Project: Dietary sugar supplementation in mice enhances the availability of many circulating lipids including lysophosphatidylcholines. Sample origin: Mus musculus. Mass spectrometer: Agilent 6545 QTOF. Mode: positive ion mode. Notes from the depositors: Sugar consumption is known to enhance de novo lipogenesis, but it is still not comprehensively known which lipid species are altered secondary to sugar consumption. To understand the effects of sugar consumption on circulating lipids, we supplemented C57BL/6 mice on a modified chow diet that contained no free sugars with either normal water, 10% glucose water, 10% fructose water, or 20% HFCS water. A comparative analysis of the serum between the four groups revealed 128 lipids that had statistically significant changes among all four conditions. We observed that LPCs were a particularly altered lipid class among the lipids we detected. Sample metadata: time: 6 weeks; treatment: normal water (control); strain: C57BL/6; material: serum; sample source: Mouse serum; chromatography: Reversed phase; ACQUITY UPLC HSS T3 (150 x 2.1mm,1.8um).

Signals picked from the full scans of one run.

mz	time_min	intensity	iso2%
804.5	11.13	3.7e2	-
550.4	11.13	3.7e2	-
654.8	11.13	2.4e2	-
660.7	11.15	5.3e2	-
858.7	11.15	3.0e2	-
236.9	11.15	2.7e2	-
484.4	11.16	4.0e2	-
628.2	11.17	7.7e2	-
792.8	11.18	6.1e2	-
630.2	11.18	3.9e2	-
412.9	11.18	3.0e2	-
946.8	11.19	3.0e2	-
1036.8	11.20	6.3e2	-
440.4	11.20	3.6e2	-
703.5	11.20	3.5e2	-
748.8	11.21	4.9e2	-
704.5	11.21	3.6e2	-
638.0	11.21	3.3e2	-
723.6	11.22	4.8e2	-
527.4	11.23	1.1e3	-
527.9	11.23	8.7e2	-
401.3	11.27	3.3e2	-
368.4	11.28	2.8e2	-
716.4	11.29	3.5e2	-
484.4	11.29	2.6e2	-
946.8	11.31	3.5e2	-
478.4	11.31	2.6e2	-
505.4	11.32	1.2e3	-
992.7	11.32	7.0e2	-
340.4	11.33	6.7e2	-
505.9	11.33	5.6e2	-
440.5	11.33	4.9e2	-
310.3	11.33	4.5e2	-
748.8	11.33	4.0e2	-
632.8	11.34	2.8e2	-
571.9	11.35	3.9e2	-
660.0	11.35	3.6e2	-
804.5	11.36	4.2e2	-
440.5	11.37	4.6e2	-
434.8	11.37	3.5e2	-
224.9	11.40	3.7e2	-
946.8	11.42	3.4e2	-
892.5	11.42	3.1e2	-
948.7	11.43	7.1e2	-
549.9	11.43	2.9e2	-
336.3	11.44	1.2e3	-
483.9	11.44	4.2e2	-
413.3	11.44	3.0e2	-
483.4	11.45	6.9e2	-
440.5	11.45	5.8e2	-
990.7	11.45	3.4e2	-
858.7	11.45	3.1e2	-
772.6	11.47	2.9e2	-
440.5	11.48	7.2e2	-
236.9	11.48	3.7e2	-
681.5	11.48	3.7e2	-
946.8	11.48	2.5e2	-
549.9	11.49	5.5e2	-
484.4	11.49	4.3e2	-
456.8	11.49	4.2e2	-
860.7	11.50	3.8e2	-
659.5	11.51	5.4e2	-
214.9	11.52	3.4e2	-
286.9	11.52	2.7e2	-
526.4	11.53	6.0e2	-
904.7	11.55	9.4e2	-
461.4	11.57	3.8e2	-
892.5	11.57	3.2e2	-
479.4	11.58	7.3e2	-
458.4	11.59	1.8e3	-
755.6	11.59	4.0e2	-
429.2	11.59	3.7e2	-
816.6	11.59	3.5e2	-
748.8	11.59	3.3e2	-
492.4	11.60	6.9e2	-
716.4	11.60	4.1e2	-
224.9	11.60	3.2e2	-
616.0	11.60	2.6e2	-
413.3	11.61	1.7e3	-
391.3	11.61	1.2e3	-
615.5	11.62	4.7e2	-
728.6	11.62	2.5e2	-
214.9	11.62	2.9e2	-
858.7	11.63	3.3e2	-
440.9	11.64	1.4e3	-
990.7	11.64	2.7e2	-
440.5	11.66	5.5e2	-
593.9	11.66	3.7e2	-
946.8	11.67	2.5e2	-
860.7	11.69	9.5e2	-
659.5	11.69	3.3e2	-
412.9	11.70	3.0e2	-
324.3	11.73	7.8e2	-
434.8	11.73	4.1e2	-
440.5	11.76	2.9e2	-
728.6	11.77	2.6e2	-
748.8	11.79	3.4e2	-
716.4	11.81	3.6e2	-
904.7	11.81	2.9e2	-
286.9	11.81	2.9e2	-
